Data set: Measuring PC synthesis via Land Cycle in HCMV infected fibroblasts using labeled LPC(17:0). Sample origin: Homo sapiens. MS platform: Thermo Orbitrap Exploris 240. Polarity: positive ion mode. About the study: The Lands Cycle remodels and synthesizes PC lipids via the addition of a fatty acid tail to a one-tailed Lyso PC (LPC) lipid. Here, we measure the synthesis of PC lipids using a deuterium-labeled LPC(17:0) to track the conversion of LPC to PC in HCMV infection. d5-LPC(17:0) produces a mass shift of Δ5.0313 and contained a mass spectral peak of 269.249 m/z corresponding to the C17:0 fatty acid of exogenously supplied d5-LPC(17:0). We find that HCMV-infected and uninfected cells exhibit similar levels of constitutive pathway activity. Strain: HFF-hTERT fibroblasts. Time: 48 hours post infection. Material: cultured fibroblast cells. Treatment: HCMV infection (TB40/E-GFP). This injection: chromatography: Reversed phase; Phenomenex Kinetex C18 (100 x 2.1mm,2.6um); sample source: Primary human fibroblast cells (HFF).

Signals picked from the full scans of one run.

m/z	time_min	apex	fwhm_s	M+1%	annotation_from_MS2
968.7705	12.60	8.2e4	15	81
936.8948	12.61	4.9e5	6	62
852.8014	12.61	4.0e5	7	62
857.7568	12.61	1.1e5	8	77
922.8779	12.61	8.9e4	10	85
1318.1191	12.62	6.8e4	18	-
1317.1147	12.65	6.7e4	21	-
962.9105	12.68	1.3e6	7	64
948.8950	12.68	2.9e5	7	59
920.8639	12.68	1.6e5	7	58
899.7469	12.68	7.1e4	6	39
878.8171	12.69	1.5e6	7	64	TG 52:1, C55H104O6 [M+NH4]+
883.7724	12.69	4.4e5	6	64
904.8326	12.78	1.4e6	8	61
909.7879	12.78	4.1e5	7	66
988.9261	12.79	1.0e6	8	72
975.9139	12.79	1.6e5	7	-
946.8791	12.81	1.7e5	9	67
974.9107	12.82	2.6e5	8	-
866.8171	12.82	9.0e4	8	-
950.9068	12.82	8.9e4	13	55
892.8324	12.82	8.5e4	11	-
976.9228	12.82	7.7e4	13	-
1014.9422	12.83	2.0e5	8	75
935.8042	12.84	8.5e4	8	-
930.8486	12.85	2.5e5	8	75
880.8326	13.01	2.4e5	7	82	TG 52:0, C55H106O6 [M+NH4]+
885.7883	13.01	9.7e4	5	58
964.9259	13.02	2.1e5	6	65
1345.1458	13.07	1.0e5	21	76
976.9262	13.07	8.2e4	6	61
1429.2402	13.07	6.5e4	22	-
906.8483	13.08	3.9e5	6	76	TG 54:1, C57H108O6 [M+NH4]+
911.8035	13.08	1.2e5	6	69
990.9419	13.09	3.3e5	6	69
932.8640	13.20	1.8e5	9	73	C59H114NO6+
1016.9578	13.22	1.5e5	7	57
1458.2763	13.23	8.9e4	9	-
959.8828	13.27	1.6e5	8	-
1373.1773	13.27	1.2e5	13	103
1042.9731	13.27	6.6e4	6	79
1376.1950	13.27	6.6e4	19	-
1459.2826	13.27	6.4e4	4	-
1375.1895	13.38	8.8e4	20	-
908.8636	13.40	1.2e5	7	82
992.9579	13.41	9.5e4	6	97
1044.9892	13.59	9.2e4	4	58
1401.2090	13.60	9.1e4	16	108
425.1741	13.60	8.2e4	86	-
1403.2207	13.73	8.8e4	16	84
517.4466	15.77	9.3e4	241	-
629.5546	16.16	1.6e5	267	-
684.6137	16.17	2.3e5	366	-
750.5588	16.17	1.1e5	30	43
531.4623	16.17	6.6e4	7	-
678.3636	16.37	6.6e4	4	-
674.5051	16.39	9.6e4	122	-
464.2643	16.54	1.4e5	478	-
959.8828	16.68	9.3e4	17	-
424.2175	16.72	1.6e5	398	-
497.3817	16.72	1.2e5	229	-
225.1961	16.72	7.3e4	357	-
341.2687	16.76	1.1e5	67	-
551.3557	16.76	8.0e4	13	-
453.2248	16.83	2.0e5	442	-
558.4220	16.86	1.0e5	112	-
466.2587	17.08	1.9e5	512	35
483.2717	17.10	3.1e5	509	-
684.3224	17.10	6.8e4	97	-
469.2196	17.13	1.8e5	444	33
382.1708	17.22	1.7e5	375	-
665.3084	17.26	7.4e4	47	-
489.2247	17.27	6.5e5	465	-
506.3476	17.27	8.5e4	183	25
503.3561	17.39	1.3e5	374	-
210.1206	17.41	7.8e4	108	-
490.2281	17.46	2.3e5	410	-
419.2621	17.46	1.4e5	497	-
381.1674	17.57	6.4e5	467	-
442.2282	17.57	3.3e5	412	-
471.2141	17.58	2.0e5	438	-
457.1364	17.58	9.5e4	96	-
436.2694	17.63	7.6e5	626	-
568.3633	17.63	4.7e5	412	-
423.2139	17.63	4.5e5	526	-
427.1727	17.63	3.6e5	415	-
562.4103	17.63	2.4e5	352	-
479.3198	17.63	1.9e5	411	-
610.4102	17.63	1.4e5	153	42
399.1779	17.64	2.3e6	465	24
441.2248	17.64	1.2e6	485	-
394.2225	17.64	1.1e6	636	24
656.5825	17.64	3.3e5	365	-
409.1622	17.64	2.0e5	405	-
550.3525	17.64	1.8e5	374	-
672.6045	17.64	1.7e5	373	-
484.1555	17.64	1.5e5	184	-
683.3190	17.64	1.3e5	370	-
712.6451	17.64	1.3e5	168	-
405.2102	17.64	8.5e4	164	-
740.6765	17.64	8.3e4	17	-
725.3662	17.68	1.1e5	255	-
209.1172	17.82	4.6e5	606	-	C12H17O3+
398.3629	17.82	2.5e5	483	-
502.4103	17.82	1.5e5	461	-
274.2740	17.82	1.0e5	398	-
484.2691	17.83	4.6e5	664	-
221.1172	17.83	7.8e4	287	-
428.1761	17.84	1.0e5	379	-
528.4107	17.86	1.6e5	449	-	C26H58NO9+
527.3196	17.86	7.0e4	83	-
713.6484	17.87	7.1e4	64	-
431.2428	17.91	7.1e4	131	-
376.2120	17.94	8.6e5	675	-
478.3163	17.94	6.1e5	510	-
520.3632	17.94	5.0e5	398	-
485.2727	17.94	1.5e5	445	-
448.2694	17.94	1.4e5	386	-
461.3093	17.94	8.5e4	102	-
532.3633	17.94	7.9e4	216	-
418.2589	17.95	4.8e5	633	-
602.4473	17.95	7.3e4	35	-
422.2174	17.99	2.0e5	488	-
377.2153	18.01	2.3e5	597	-
526.2024	18.03	7.5e4	136	-
657.5855	18.06	1.5e5	268	28
586.4525	18.06	1.3e5	428	44
601.5231	18.06	1.2e5	85	29
628.5511	18.07	3.9e5	344	-
548.3582	18.07	1.0e5	281	-
410.3477	18.07	7.7e4	121	-
512.2641	18.07	7.1e4	47	-
563.4130	18.08	6.9e4	172	-
506.3114	18.24	8.3e4	117	-
399.3664	18.24	6.9e4	376	-
569.3667	18.36	2.0e5	294	-
442.2947	18.36	1.5e5	391	-
488.3370	18.36	9.3e4	134	-
358.2014	18.40	8.5e5	758	-
404.2068	18.40	2.9e5	585	-
460.3057	18.40	2.7e5	387	-
526.3163	18.40	2.0e5	396	-
616.5419	18.40	1.3e5	364	-
685.6165	18.40	1.1e5	11	-
662.6082	18.40	8.3e4	39	-
514.3950	18.43	7.5e4	317	-
393.2906	18.57	9.8e4	446	-
377.1962	18.57	9.5e4	371	-
467.1651	18.61	1.2e5	432	-
588.5106	18.66	1.0e5	206	-
450.3578	18.67	2.7e5	398	-
479.3925	18.67	2.2e5	296	-
560.4793	18.69	8.1e4	263	-
212.2009	18.70	8.1e4	228	-
358.3681	18.72	9.8e4	395	26
401.1839	19.01	9.0e4	347	-
437.2728	19.03	2.1e5	472	21
381.2977	19.03	7.9e4	344	-
464.3733	19.05	1.2e5	278	-
209.2012	19.05	7.2e4	214	-
494.4113	19.15	1.4e5	398	-
214.2165	19.24	7.4e4	337	-
542.4262	19.34	1.4e5	507	-	C27H60NO9+
454.3740	19.34	9.5e4	254	-
517.2196	19.52	8.1e4	306	32
572.4369	19.69	1.6e5	400	-
630.4788	19.69	1.1e5	249	-
700.6355	19.69	1.0e5	90	-
251.1642	19.94	1.0e5	403	-	C15H23O3+
600.5199	20.03	3.1e5	397	-
934.8785	20.03	7.1e4	5	-
506.4204	20.05	7.3e4	60	-
451.3614	20.22	9.5e4	74	-
440.3583	20.29	1.0e5	417	-
507.3655	20.31	6.8e4	147	-
279.0933	20.44	6.6e4	20	-
492.4047	20.54	2.4e6	478	32
478.3891	20.54	6.5e5	360	-
502.3527	20.54	3.7e5	386	-
279.1590	20.54	1.8e5	533	-	C16H23O4+
521.3667	20.54	1.7e5	344	21
531.2717	20.54	1.3e5	446	-
572.4884	20.54	1.2e5	70	-
521.4394	20.54	9.0e4	57	-
516.3320	20.54	8.8e4	297	39
359.2048	20.55	2.2e5	637	-
278.2454	20.55	1.5e5	238	-
488.3008	20.55	1.3e5	47	-
554.3477	20.55	8.3e4	16	33
905.7567	20.63	7.9e4	12	-
498.3999	20.72	1.3e5	377	-
417.1439	20.74	7.7e4	98	-
474.0711	20.78	1.1e5	193	-
357.3184	20.96	7.2e4	257	-
535.1525	21.01	7.6e4	168	-
420.3192	21.11	7.5e4	59	-
419.2432	21.16	1.3e5	427	-
660.4893	21.20	1.1e5	301	-
536.4002	21.21	9.9e4	468	-
616.4631	21.28	1.4e5	430	-	C30H66NO11+
